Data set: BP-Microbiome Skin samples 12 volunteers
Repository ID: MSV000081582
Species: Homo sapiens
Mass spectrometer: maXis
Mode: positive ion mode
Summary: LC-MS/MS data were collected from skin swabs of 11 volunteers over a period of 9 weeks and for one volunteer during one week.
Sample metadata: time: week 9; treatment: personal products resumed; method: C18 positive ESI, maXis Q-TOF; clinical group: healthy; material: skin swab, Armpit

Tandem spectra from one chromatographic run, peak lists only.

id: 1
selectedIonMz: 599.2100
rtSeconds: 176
ProductMz,norm. int.
111.079,33
167.074,30
172.117,39
181.058,36
197.075,23
199.087,25
205.045,94
219.061,30
220.954,28
230.046,35
249.117,34
257.159,38
267.128,33
268.132,29
297.141,31
298.149,26
301.119,37
313.166,27
337.109,42
347.059,23
359.064,24
367.212,30
376.053,32
384.118,44
405.188,28
416.028,41
425.037,41
435.154,29
458.009,38
474.938,23
552.156,37
563.178,30
569.129,36
581.209,29
597.312,27
599.209,100

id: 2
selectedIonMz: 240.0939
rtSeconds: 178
ProductMz,norm. int.
102.022,45
105.031,51
107.087,42
119.082,41
125.093,43
133.092,33
159.000,48
159.979,44
163.076,55
179.113,42
181.066,61
195.124,52
198.154,34
199.036,6
219.073,63
227.848,62
240.096,100

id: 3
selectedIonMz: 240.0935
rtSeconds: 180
ProductMz,norm. int.
83.086,38
91.072,44
179.100,21
184.037,36
200.162,10
221.966,36
225.051,41
240.090,100

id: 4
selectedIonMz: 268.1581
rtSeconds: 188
ProductMz,norm. int.
93.071,88
111.081,69
117.060,96
145.098,77
163.112,68
173.135,18
197.078,51
209.121,65
216.178,100
232.213,51
246.922,61
249.146,58
250.999,72
253.168,32
262.891,61
268.161,80

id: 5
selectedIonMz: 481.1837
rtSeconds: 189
ProductMz,norm. int.
137.060,73
169.061,40
176.064,36
176.896,33
182.081,42
221.078,42
222.066,46
237.018,51
239.100,42
250.059,33
257.134,35
267.085,32
269.089,40
271.112,30
273.119,48
277.085,43
284.098,39
285.107,62
297.118,100
311.104,31
313.088,29
323.258,35
332.073,54
358.126,45
391.095,31
418.741,36
419.477,36
420.007,43
422.165,33
433.165,28
434.171,33
434.217,40
437.221,33
465.261,61
467.116,35
468.152,31

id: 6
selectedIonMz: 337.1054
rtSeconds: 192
ProductMz,norm. int.
135.116,39
161.055,39
173.096,36
197.028,24
203.969,50
217.155,5
220.104,28
245.142,39
245.182,46
258.126,20
267.042,48
301.169,28
303.192,28
303.300,33
317.065,51
319.153,25
319.296,25
335.178,24
335.218,58
337.106,100

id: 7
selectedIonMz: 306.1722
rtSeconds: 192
ProductMz,norm. int.
98.069,86
107.068,67
111.046,81
111.121,93
112.123,100
113.057,64
125.033,16
125.060,44
165.022,39
169.105,70
181.029,94
187.018,17
199.168,53
201.125,86
216.096,69
227.056,87
229.091,66
253.206,57
259.988,9
263.097,84
265.168,59
269.132,46
269.165,21
270.190,100
272.206,53
286.062,66
287.122,39
287.246,47
288.157,63

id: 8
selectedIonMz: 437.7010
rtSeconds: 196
ProductMz,norm. int.
104.113,46
121.042,61
167.071,67
184.072,100
207.064,44
216.240,50
219.099,62
226.077,27
239.085,62
240.094,77
264.130,40
269.064,82
270.186,20
303.120,96
317.168,71
323.104,64
327.119,30
328.173,44
333.100,31
374.924,46
389.133,69
397.308,36
401.117,47
419.294,10
421.055,16
422.255,49
428.697,24
435.245,52

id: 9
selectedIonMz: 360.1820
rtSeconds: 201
ProductMz,norm. int.
105.031,36
112.096,39
121.105,46
129.091,28
133.071,34
133.100,34
137.068,31
151.107,24
161.128,48
163.075,100
163.110,43
164.079,27
179.111,30
181.085,43
191.123,45
203.039,12
209.151,39
213.045,12
223.170,22
251.201,33
256.933,21
283.295,23
295.154,28
303.044,28
305.123,54
307.193,37
308.239,10
317.019,39
324.206,31
326.229,32
326.281,36
343.067,19
343.100,27
343.196,30
345.191,28
354.685,28

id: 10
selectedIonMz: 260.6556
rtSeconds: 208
ProductMz,norm. int.
76.040,45
139.110,30
144.163,46
144.997,27
157.084,38
162.024,27
163.111,77
181.122,26
183.100,7
187.132,24
191.099,19
200.146,6
204.992,33
207.137,39
209.111,29
209.143,22
220.024,19
225.149,9
227.129,100
230.985,36
241.060,8
243.154,31
243.939,27
259.069,47

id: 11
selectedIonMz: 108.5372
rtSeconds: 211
ProductMz,norm. int.
89.512,30
96.009,32
97.517,35
98.512,100
98.965,11
100.292,20

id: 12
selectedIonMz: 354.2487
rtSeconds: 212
ProductMz,norm. int.
76.024,39
87.041,33
97.013,32
102.062,30
103.075,62
129.092,59
139.051,24
147.073,26
147.102,36
167.053,27
177.110,21
195.029,22
197.150,23
201.052,27
204.139,27
206.986,28
222.043,27
236.092,28
237.058,34
248.064,25
278.086,30
286.788,29
288.204,23
289.136,27
293.149,28
296.990,25
300.130,34
305.148,23
317.189,27
320.149,40
337.224,44
338.239,34
347.148,31
352.177,27
352.203,25
354.247,100

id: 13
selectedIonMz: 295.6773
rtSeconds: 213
ProductMz,norm. int.
76.021,76
85.027,78
95.086,100
144.013,62
159.063,93
163.145,75
179.047,100
180.048,87
181.046,87
181.130,9
197.117,94
200.782,87
211.077,29
225.089,16
254.850,59
257.242,46
263.849,9
268.927,81
274.168,100
277.049,43
279.139,93
287.246,21
292.105,54
292.367,47
294.116,85

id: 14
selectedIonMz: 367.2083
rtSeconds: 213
ProductMz,norm. int.
101.064,31
117.090,31
120.053,36
135.076,10
156.136,41
175.032,50
184.072,37
205.132,28
215.107,15
237.922,45
251.122,33
261.709,21
289.062,38
303.165,35
306.250,20
307.151,37
321.188,24
331.237,27
334.931,4
342.949,29
351.048,26
365.017,32
365.145,37
365.188,24
365.264,57
367.210,100

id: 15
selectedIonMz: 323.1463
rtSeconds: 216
ProductMz,norm. int.
111.115,19
140.073,14
217.065,21
227.278,29
236.018,18
257.160,14
263.078,23
305.169,13
323.146,100

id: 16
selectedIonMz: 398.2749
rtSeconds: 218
ProductMz,norm. int.
87.049,22
103.075,29
129.091,26
131.066,12
147.101,28
153.088,12
173.118,16
175.095,20
190.119,30
191.124,18
204.057,30
220.930,16
221.137,19
221.161,18
225.134,18
239.088,21
261.166,18
284.182,26
298.146,12
298.191,17
309.189,14
313.219,12
333.045,19
338.992,16
351.182,18
356.098,15
362.273,18
363.185,19
379.240,13
381.250,27
382.273,23
382.409,19
390.247,15
396.029,21
396.243,18
398.274,100

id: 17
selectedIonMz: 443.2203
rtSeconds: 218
ProductMz,norm. int.
117.090,10
123.080,12
130.048,14
137.094,11
142.085,13
143.022,14
145.076,11
149.098,15
162.020,10
168.121,16
179.050,13
189.028,20
203.044,11
204.048,14
208.078,16
224.169,16
227.113,22
229.164,16
257.115,12
259.108,16
290.754,14
293.135,12
295.007,12
301.171,13
326.109,14
329.116,100
330.120,27
331.111,11
371.158,10
391.208,12
407.208,9
425.209,14
436.059,9
441.209,10
441.242,13
443.220,72

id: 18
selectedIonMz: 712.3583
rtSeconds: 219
ProductMz,norm. int.
104.104,45
131.082,40
184.077,60
203.070,32
210.133,42
237.061,36
239.134,34
268.252,26
312.175,26
313.789,27
323.165,33
343.100,34
351.089,20
390.118,26
409.164,26
414.805,23
417.116,27
420.651,26
421.157,40
429.203,27
457.142,30
485.173,21
499.931,28
565.322,27
569.176,32
576.217,24
582.097,24
598.265,24
599.793,23
603.904,29
630.233,23
652.352,43
675.183,36
697.220,21
709.080,41
712.360,100

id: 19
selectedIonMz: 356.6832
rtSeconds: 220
ProductMz,norm. int.
104.106,79
105.109,32
116.019,29
129.037,33
136.079,49
153.127,31
161.042,31
162.025,28
184.074,100
195.079,39
202.111,45
203.039,31
208.101,37
219.114,36
221.093,47
233.159,35
236.887,35
238.123,52
240.092,33
248.126,40
291.063,40
298.053,39
298.129,40
299.125,34
300.133,34
303.082,44
305.172,44
309.098,38
334.945,30
338.670,39
347.678,37
347.707,35
348.184,49
348.256,33
348.679,31
356.683,87

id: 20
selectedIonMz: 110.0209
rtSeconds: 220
ProductMz,norm. int.
78.002,61
87.004,70
88.021,41
96.010,100
98.979,18

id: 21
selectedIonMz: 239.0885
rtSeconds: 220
ProductMz,norm. int.
89.061,66
107.085,33
177.116,100
189.790,7
195.124,51
221.137,62

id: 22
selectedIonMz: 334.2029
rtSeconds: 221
ProductMz,norm. int.
107.071,32
113.096,31
143.020,26
149.058,85
150.059,34
213.196,39
252.173,36
274.086,38
280.188,32
291.969,36
297.062,40
317.175,26
318.217,35
332.164,29
332.219,10
334.199,100

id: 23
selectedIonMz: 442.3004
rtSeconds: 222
ProductMz,norm. int.
83.046,13
87.045,18
91.055,27
103.077,42
123.078,15
143.112,21
147.099,28
154.128,17
162.022,16
169.105,15
182.103,12
186.106,18
191.133,12
192.103,16
208.069,15
214.131,24
217.982,18
228.106,13
235.152,12
261.173,16
263.052,21
269.197,13
271.083,13
287.091,14
307.165,14
311.185,13
329.120,28
331.132,36
385.244,14
389.242,14
401.137,16
409.216,18
423.747,15
425.222,17
425.263,13
442.302,100

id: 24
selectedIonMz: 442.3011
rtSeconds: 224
ProductMz,norm. int.
85.071,34
103.076,33
105.072,28
112.035,27
121.099,25
125.097,28
133.065,23
135.119,22
140.066,21
177.089,18
179.048,23
188.036,15
188.077,23
189.161,27
206.998,15
215.060,20
224.103,19
227.173,29
247.169,19
253.079,24
267.182,19
270.072,16
275.998,13
302.245,23
310.113,21
316.177,14
329.117,13
329.160,26
331.142,21
338.177,17
350.221,19
407.207,17
426.186,17
429.232,16
440.257,23
442.304,100

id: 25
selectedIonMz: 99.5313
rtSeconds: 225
ProductMz,norm. int.
90.523,57
97.028,100
99.533,54

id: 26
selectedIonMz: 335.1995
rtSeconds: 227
ProductMz,norm. int.
83.086,33
116.017,10
123.082,22
125.095,31
140.068,12
144.010,22
147.080,24
149.076,21
150.068,24
151.068,13
157.161,19
158.119,22
161.982,34
162.022,100
162.063,22
225.080,17
232.932,21
250.943,24
289.096,14
291.198,20
300.157,15
301.105,19
312.083,20
317.263,18
318.175,19
319.189,22
319.285,17
320.161,23
330.146,31
333.063,12
333.247,19
335.201,57

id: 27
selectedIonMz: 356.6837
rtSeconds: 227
ProductMz,norm. int.
104.108,22
124.999,19
142.125,17
145.105,19
151.107,20
161.062,35
161.133,25
163.026,19
165.091,24
177.161,29
179.052,23
184.073,100
186.078,23
189.125,30
204.116,38
208.103,30
209.146,25
231.051,21
234.071,19
238.124,23
241.189,19
253.181,21
258.102,22
259.236,25
265.142,21
267.065,19
293.128,23
305.217,19
313.109,17
338.367,17
339.128,16
348.683,20
349.983,17
351.241,19
355.174,26
356.688,42

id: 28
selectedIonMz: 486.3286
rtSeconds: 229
ProductMz,norm. int.
115.057,77
129.050,65
139.998,53
147.104,81
157.086,61
177.108,49
189.131,84
221.149,85
223.116,88
239.088,100
251.173,57
255.212,52
268.979,51
281.211,71
295.099,67
295.150,71
308.103,69
321.897,51
323.084,63
333.169,63
339.186,60
351.089,73
355.217,75
362.087,56
373.129,52
378.655,56
382.184,53
404.121,67
435.901,55
445.113,85
450.274,51
453.291,61
468.277,92
471.289,64
483.288,52
484.202,60

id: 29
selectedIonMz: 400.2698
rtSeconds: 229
ProductMz,norm. int.
99.081,14
140.999,22
171.132,21
174.097,10
187.064,8
187.238,8
197.150,24
201.058,12
210.144,19
223.202,14
225.182,15
227.134,20
236.975,12
239.091,15
307.193,22
309.105,7
313.191,21
315.083,13
321.199,8
323.247,20
329.146,11
335.761,11
338.981,19
346.204,6
349.158,17
353.873,11
362.197,5
365.211,23
367.212,10
367.281,19
382.246,12
383.137,10
384.075,7
384.176,11
384.352,17
400.268,100

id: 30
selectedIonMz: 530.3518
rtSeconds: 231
ProductMz,norm. int.
103.075,39
129.089,29
133.085,36
147.095,42
169.084,47
175.124,33
179.044,29
191.121,31
217.138,32
224.047,30
227.101,46
236.156,34
240.113,40
284.135,32
303.009,27
320.921,26
350.880,34
354.951,32
355.112,38
356.233,27
363.193,48
383.148,27
395.294,28
407.144,26
415.201,26
458.669,27
460.156,27
466.240,32
495.350,38
513.322,26
519.002,33
522.452,38
526.604,49
527.320,38
528.645,40
530.357,100

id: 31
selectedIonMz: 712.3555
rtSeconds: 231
ProductMz,norm. int.
104.105,46
140.066,24
177.055,32
179.071,18
184.074,100
184.107,28
226.096,13
253.177,19
255.092,21
255.158,24
291.107,22
300.137,24
313.096,16
343.052,19
383.144,13
400.783,17
411.020,14
431.855,17
440.107,20
475.237,16
504.323,22
509.968,22
520.336,18
566.268,19
609.236,31
645.131,22
651.215,25
655.336,23
671.386,14
675.250,18
683.244,13
692.310,18
694.326,18
694.409,23
697.372,21
712.354,24

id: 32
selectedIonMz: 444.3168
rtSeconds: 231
ProductMz,norm. int.
103.075,38
104.903,45
105.070,37
107.083,34
131.084,30
143.084,39
147.102,23
162.023,32
175.137,38
176.104,26
177.102,27
179.044,42
179.127,28
201.162,35
212.894,33
217.047,35
219.085,43
223.137,32
225.107,28
243.148,30
249.190,36
265.194,29
268.200,28
275.150,33
282.145,41
303.085,28
344.852,32
357.202,30
359.248,24
393.222,36
394.263,22
401.121,36
407.280,26
427.282,22
428.228,43
444.312,100

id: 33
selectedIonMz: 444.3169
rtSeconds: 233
ProductMz,norm. int.
85.099,67
89.058,84
91.055,64
99.042,94
99.080,67
108.087,63
131.109,67
135.081,82
147.104,70
152.111,78
162.020,84
164.076,96
167.107,66
179.052,100
179.145,75
184.985,72
219.170,67
233.086,94
241.072,64
264.133,81
265.136,79
265.175,91
327.219,64
339.183,69
340.029,73
359.881,66
372.300,87
382.191,70
404.013,73
409.232,100
409.264,84
411.225,81
425.205,69
428.186,64
442.291,67
444.323,85

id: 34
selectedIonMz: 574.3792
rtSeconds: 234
ProductMz,norm. int.
89.059,22
103.074,25
129.091,20
133.085,14
147.102,18
173.133,16
183.134,20
201.094,32
217.079,16
261.719,31
284.065,25
287.152,22
293.159,20
297.182,23
299.111,21
311.199,17
320.935,27
347.203,14
353.174,27
360.146,16
365.124,18
368.134,24
368.222,17
375.190,18
405.156,14
407.136,22
427.105,15
441.380,17
443.881,18
447.091,21
548.211,18
557.330,19
557.369,26
558.335,16
572.763,18
574.378,100

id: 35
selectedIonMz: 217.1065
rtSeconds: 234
ProductMz,norm. int.
91.057,30
96.089,36
111.058,24
167.095,32
173.081,100
186.078,28
200.073,27
200.143,18
201.083,27
215.025,38
217.108,69

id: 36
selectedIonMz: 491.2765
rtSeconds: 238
ProductMz,norm. int.
99.082,45
108.050,45
125.068,48
140.073,49
141.129,45
144.087,40
162.030,97
175.079,50
178.016,50
179.050,76
179.148,46
195.043,46
199.031,49
227.095,45
240.088,36
273.066,33
277.185,52
277.218,43
279.177,43
301.202,33
306.253,37
310.193,34
313.245,36
331.212,42
334.927,37
336.249,36
385.252,39
387.178,40
434.122,45
436.274,32
441.142,44
445.126,35
472.312,40
488.678,55
489.247,34
491.274,100

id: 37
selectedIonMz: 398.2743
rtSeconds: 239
ProductMz,norm. int.
87.046,33
103.074,72
117.093,25
147.102,63
148.107,27
191.027,12
191.131,29
192.144,10
192.936,19
217.126,24
219.014,19
229.122,19
232.923,24
276.937,23
288.927,29
302.262,10
324.224,23
335.255,21
341.227,24
345.140,24
361.834,18
365.196,19
377.029,8
395.934,37
396.069,4
396.211,18
398.274,100

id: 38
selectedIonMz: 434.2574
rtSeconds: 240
ProductMz,norm. int.
119.082,34
122.028,42
127.035,38
138.022,33
143.132,33
147.087,35
153.127,44
167.071,27
167.110,30
184.072,73
191.110,41
219.067,32
223.134,53
234.881,53
245.135,44
253.026,36
253.216,36
261.076,34
275.202,29
284.205,35
291.117,29
295.229,53
311.216,46
311.259,43
313.233,28
348.193,42
377.187,39
389.238,26
399.193,67
400.202,47
405.228,33
417.164,29
419.270,31
432.173,44
432.227,46
434.256,100

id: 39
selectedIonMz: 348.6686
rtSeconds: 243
ProductMz,norm. int.
85.066,30
97.099,40
98.989,38
99.082,36
106.075,40
111.033,30
126.127,33
135.080,38
142.027,100
143.082,32
144.027,34
147.114,48
149.103,30
155.037,41
162.023,87
169.097,34
171.120,38
174.089,31
179.050,34
185.131,32
189.125,36
229.160,29
239.159,36
247.166,41
255.107,31
275.194,29
278.156,73
279.201,35
285.218,33
303.231,36
306.939,29
318.880,34
321.092,36
330.225,33
332.185,52
341.174,33

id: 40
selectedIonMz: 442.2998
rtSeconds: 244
ProductMz,norm. int.
103.075,59
117.088,19
147.096,19
151.112,17
152.084,30
155.069,13
178.104,27
179.105,14
189.035,17
191.069,16
211.131,19
218.123,17
227.047,15
231.145,22
233.097,26
249.088,15
249.145,19
262.089,17
263.159,22
263.236,18
300.154,16
321.117,20
329.110,13
329.139,16
330.124,16
341.240,26
342.210,20
352.185,14
357.104,17
367.225,19
405.161,16
421.671,21
425.267,23
428.219,16
440.266,15
442.303,100
